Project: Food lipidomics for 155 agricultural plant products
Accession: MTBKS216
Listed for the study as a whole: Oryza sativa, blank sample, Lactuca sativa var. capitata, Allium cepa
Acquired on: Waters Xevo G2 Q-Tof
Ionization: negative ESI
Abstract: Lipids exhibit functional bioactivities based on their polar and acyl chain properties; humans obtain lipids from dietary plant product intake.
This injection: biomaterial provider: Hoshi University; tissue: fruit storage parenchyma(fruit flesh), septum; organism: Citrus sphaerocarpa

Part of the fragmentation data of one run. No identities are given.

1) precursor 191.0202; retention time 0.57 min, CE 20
111.007 = 999

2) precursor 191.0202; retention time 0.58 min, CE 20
111.013 = 999

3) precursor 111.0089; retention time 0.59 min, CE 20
111.005 = 999

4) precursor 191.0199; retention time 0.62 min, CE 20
111.007 = 999

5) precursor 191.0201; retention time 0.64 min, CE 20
111.007 = 999

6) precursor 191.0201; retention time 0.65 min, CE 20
111.013 = 999

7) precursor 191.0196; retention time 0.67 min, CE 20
111.007 = 999

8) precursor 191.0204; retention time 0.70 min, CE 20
111.007 = 999

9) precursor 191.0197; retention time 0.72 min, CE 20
111.013 = 999

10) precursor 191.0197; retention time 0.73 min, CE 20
111.013 = 999

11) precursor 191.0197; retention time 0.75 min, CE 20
111.000 = 999

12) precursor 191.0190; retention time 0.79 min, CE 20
111.007 = 999

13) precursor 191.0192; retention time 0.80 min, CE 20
111.003 = 999

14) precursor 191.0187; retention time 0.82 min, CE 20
110.997 = 999

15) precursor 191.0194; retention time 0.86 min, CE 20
111.005 = 999

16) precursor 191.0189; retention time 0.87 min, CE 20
111.007 = 999

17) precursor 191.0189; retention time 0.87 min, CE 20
111.009 = 999

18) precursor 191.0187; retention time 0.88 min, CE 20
111.010 = 999

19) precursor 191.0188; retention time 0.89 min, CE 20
111.010 = 999

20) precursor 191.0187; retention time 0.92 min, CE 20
111.007 = 999

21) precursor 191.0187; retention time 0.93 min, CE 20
111.008 = 999

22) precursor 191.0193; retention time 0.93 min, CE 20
111.010 = 999

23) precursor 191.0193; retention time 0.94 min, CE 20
128.036 = 999

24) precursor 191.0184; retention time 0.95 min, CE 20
112.010 = 999

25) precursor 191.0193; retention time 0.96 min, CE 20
112.008 = 999

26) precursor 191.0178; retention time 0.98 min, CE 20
111.000 = 966
121.966 = 999

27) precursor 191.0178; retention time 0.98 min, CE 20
111.008 = 999

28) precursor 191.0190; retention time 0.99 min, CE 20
125.955 = 999

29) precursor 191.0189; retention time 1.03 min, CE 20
151.889 = 999

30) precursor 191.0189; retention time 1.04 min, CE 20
191.044 = 999
